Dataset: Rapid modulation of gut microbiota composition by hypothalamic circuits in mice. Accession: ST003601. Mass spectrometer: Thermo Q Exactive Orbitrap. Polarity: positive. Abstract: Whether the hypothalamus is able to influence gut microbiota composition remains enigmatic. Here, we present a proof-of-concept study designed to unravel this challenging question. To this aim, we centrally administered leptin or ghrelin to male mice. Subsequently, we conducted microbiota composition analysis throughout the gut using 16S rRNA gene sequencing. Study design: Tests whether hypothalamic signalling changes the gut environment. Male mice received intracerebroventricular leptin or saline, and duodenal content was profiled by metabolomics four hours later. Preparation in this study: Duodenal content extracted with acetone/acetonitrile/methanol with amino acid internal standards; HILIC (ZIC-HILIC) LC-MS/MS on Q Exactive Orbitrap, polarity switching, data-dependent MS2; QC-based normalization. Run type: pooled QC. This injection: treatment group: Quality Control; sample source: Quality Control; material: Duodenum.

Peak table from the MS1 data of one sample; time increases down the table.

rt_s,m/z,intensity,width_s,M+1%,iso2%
1093,327.1634,4.7e4,22,-,-
1093,345.2127,3.9e4,16,-,-
1096,218.1498,1.4e6,16,9,-
1096,240.1317,1.6e5,16,-,-
1096,347.2032,7.8e4,16,-,-
1096,289.1867,7.1e4,13,-,-
1096,258.1095,5.4e4,26,-,-
1103,289.1615,2.7e5,13,-,-
1103,185.1647,4.4e4,13,-,-
1106,270.1421,3.2e5,16,-,-
1106,303.1772,2.2e5,13,-,-
1106,363.1982,1.1e5,13,-,-
1109,161.1284,1.5e6,16,7,-
1109,144.1019,2.9e5,16,-,-
1109,291.1846,2.6e5,16,-,-
1109,114.0338,1.5e5,97,-,-
1109,83.0402,1.4e5,94,-,-
1109,572.2422,9.2e4,19,-,-
1109,122.0711,7.5e4,23,-,-
1112,144.9821,9.1e5,13,-,-
1112,141.1134,5.6e5,97,-,-
1112,204.1342,4.8e5,13,-,-
1112,139.0978,3.7e5,19,-,-
1112,118.0662,2.2e5,13,-,-
1112,319.1721,9.1e4,13,-,-
1112,226.1166,7.7e4,16,-,-
1112,269.1071,7.3e4,196,-,-
1112,169.0971,5.9e4,363,-,-
1116,262.1507,1.6e6,13,9,-
1116,246.1558,5.8e5,16,-,-
1116,284.1326,1.7e5,10,-,-
1116,346.2082,6.4e4,13,-,-
1119,61.0399,8.8e5,29,-,-
1119,122.0844,5.8e5,52,-,-
1119,148.0426,2.5e5,13,-,-
1119,162.0583,1.2e5,16,-,-
1119,150.0767,1.1e5,35,-,-
1119,132.1071,6.3e4,32,-,-
1122,261.1554,2.4e5,16,-,-
1122,341.1560,6.1e4,23,-,-
1122,114.0778,3.9e4,29,-,-
1125,218.1498,5.2e5,13,-,-
1125,275.1710,2.3e5,16,-,-
1125,521.5120,1.5e5,343,-,-
1125,335.1918,5.3e4,13,-,-
1129,206.1518,4.4e5,19,20,-
1129,175.1440,9.9e4,16,-,-
1129,314.1454,7.2e4,23,-,-
1129,526.3611,7.1e4,19,70,-
1132,144.9821,9.7e5,19,-,-
1132,114.0627,4.4e5,77,-,-
1132,306.2787,1.2e5,321,24,-
1132,610.5400,9.1e4,421,50,-
1132,638.5715,8.7e4,244,-,-
1132,635.5435,6.1e4,251,-,-
1132,662.5713,6.1e4,190,-,-
1132,629.2627,5.9e4,13,-,-
1132,636.5541,5.1e4,113,-,-
1132,186.0873,4.1e4,235,-,-
1132,506.4926,4.1e4,90,-,-
1132,376.3413,3.9e4,257,-,-
1132,188.1281,3.7e4,39,-,-
1135,137.0458,1.4e6,116,-,-
1135,234.1446,8.9e5,13,-,-
1135,256.1265,1.7e5,16,-,-
1135,110.0600,1.2e5,77,-,-
1138,130.1338,1.7e5,13,-,-
1138,83.0812,1.2e5,45,-,-
1138,282.2788,9.0e4,375,-,-
1138,522.5149,4.4e4,113,-,-
1138,170.1286,4.2e4,19,-,-
1145,156.1495,1.3e5,16,-,-
1148,156.1382,8.1e4,375,-,-
1151,76.0393,9.5e5,80,-,-
1151,83.0578,3.5e5,81,-,-
1151,114.0628,3.3e5,26,-,-
1151,60.0811,2.9e5,157,-,-
1151,109.0761,1.2e5,16,-,-
1151,114.0555,8.1e4,36,-,-
1151,156.1131,5.0e4,39,-,-
1151,190.9792,4.5e4,19,-,-
1151,150.1277,4.3e4,199,-,-
1161,72.0808,4.3e5,16,-,-
1161,114.0553,9.0e4,23,-,-
1161,228.1341,7.1e4,61,-,-
1161,142.9385,5.8e4,113,-,-
1161,130.0974,4.3e4,215,-,-
1161,200.1393,4.2e4,261,-,-
1164,116.0705,1.7e6,36,-,-
1164,151.0614,1.6e6,52,-,-
1164,144.9821,1.2e6,39,-,-
1164,520.5086,4.2e5,346,-,-
1164,142.9480,1.0e5,100,-,-
1164,230.1861,9.6e4,209,-,-
1164,144.1495,9.2e4,13,-,-
1164,202.1549,8.6e4,245,-,-
1164,117.1385,5.6e4,23,-,-
1164,396.3102,5.3e4,388,-,-
1164,395.7151,4.7e4,26,-,-
1164,425.3366,4.1e4,74,-,-
1164,156.1018,3.9e4,386,-,-
1167,171.1491,4.6e5,661,-,-
1167,65.0193,8.6e4,761,-,-
1167,84.0443,7.8e4,215,-,-
1167,172.1080,4.8e4,373,-,-
1167,198.0042,4.0e4,126,-,-
1167,291.0325,3.8e4,52,-,-
1174,161.1647,1.1e5,19,-,-
1174,83.0646,9.6e4,23,-,-
1174,246.1809,6.2e4,16,-,-
1174,214.2528,5.0e4,135,-,-
1174,115.0726,3.8e4,183,-,-
1174,158.1539,3.7e4,556,-,-
1177,88.0757,1.2e6,413,-,-
1177,79.9897,6.4e5,39,-,-
1177,104.0706,6.3e5,58,5,-
1177,114.0628,3.7e5,22,-,-
1177,60.0811,3.2e5,32,-,-
1177,114.0620,2.9e5,22,-,-
1177,634.5402,1.4e5,293,-,-
1177,116.1069,1.3e5,578,-,-
1177,165.9254,8.5e4,100,-,-
1177,174.1236,7.1e4,260,-,-
1177,137.0709,6.4e4,309,-,-
1177,204.1341,6.1e4,19,-,-
1177,99.0553,5.1e4,571,-,-
1177,90.0942,4.5e4,55,-,-
1177,223.9616,3.9e4,96,-,-
1177,167.1178,3.8e4,569,-,-
1177,230.9148,3.7e4,51,-,-
1180,123.0854,1.8e5,614,-,-
1180,96.0443,1.8e5,572,-,-
1184,130.1590,1.1e6,52,-,-
1184,227.9254,3.8e4,93,-,-
1190,131.1291,1.6e6,16,5,-
1193,118.0660,4.3e4,106,-,-
1196,116.0706,1.4e6,26,-,-
1196,123.9407,1.9e5,113,-,-
1196,114.0552,8.1e4,324,-,-
1200,83.0630,3.3e5,55,-,-
1200,113.0840,1.4e5,16,-,-
1200,134.0688,8.4e4,16,-,-
1200,136.0870,8.3e4,19,-,-
1203,192.9443,1.7e5,97,-,-
1203,208.9182,7.6e4,100,-,-
1203,112.0830,6.5e4,16,-,-
1206,188.1757,1.4e6,19,9,-
1206,103.1229,2.0e5,16,-,-
1209,104.0706,5.8e5,80,-,-
1209,150.0583,5.0e5,103,-,-
1209,164.1070,4.5e4,550,-,-
1212,144.9821,1.3e6,45,-,-
1212,130.1590,1.2e6,32,-,-
1212,79.9897,5.8e5,45,-,-
1212,125.1073,7.0e4,402,-,-
1212,152.1070,6.6e4,491,-,-
1212,166.1226,4.7e4,408,-,-
1215,196.0038,8.3e4,19,-,-
1215,140.0705,5.9e4,504,-,-
1215,170.1174,4.5e4,222,-,-
1219,181.9881,3.8e5,19,-,-
1219,60.0811,3.0e5,119,-,-
1219,114.0629,2.7e5,58,-,-
1219,114.0340,9.1e4,54,-,-
1219,155.1178,7.2e4,161,-,-
1219,348.3103,5.2e4,549,-,-
1219,208.9490,3.7e4,13,-,-
1222,159.1491,2.6e5,16,-,-
1225,142.0974,1.1e5,22,-,-
1232,210.9637,9.1e4,55,-,-
1232,312.9426,6.4e4,48,-,-
1232,171.0056,5.7e4,45,-,-
1232,214.1549,4.3e4,312,-,-
1235,115.0695,1.4e6,151,-,-
1235,144.9821,1.2e6,29,-,-
1235,88.0757,1.1e6,68,-,-
1235,130.1590,1.1e6,58,-,-
1235,76.0393,7.0e5,90,-,-
1235,181.0283,6.9e5,39,8,-
1235,208.0392,4.1e5,45,8,-
1235,225.0293,3.4e5,51,7,-
1235,193.9736,2.7e5,51,-,-
1235,184.0029,2.7e5,48,-,-
1235,125.9859,2.6e5,39,-,-
1235,129.1385,1.5e5,19,-,-
1235,227.0337,1.3e5,39,-,-
1235,186.0185,1.2e5,42,-,-
1235,139.0178,8.8e4,39,-,-
1235,220.9343,7.6e4,48,-,-
1235,268.9802,7.3e4,58,-,-
1235,296.9704,7.1e4,26,-,-
1235,140.0015,6.6e4,35,-,-
1235,241.9614,4.8e4,64,-,-
1235,313.9604,4.4e4,32,-,-
1235,213.0181,4.3e4,42,-,-
1235,244.0351,4.2e4,48,-,-
1235,203.0086,4.1e4,55,-,-
1235,200.0230,4.1e4,32,-,-
1235,186.1237,4.0e4,212,-,-
1238,102.0339,1.8e5,39,-,-
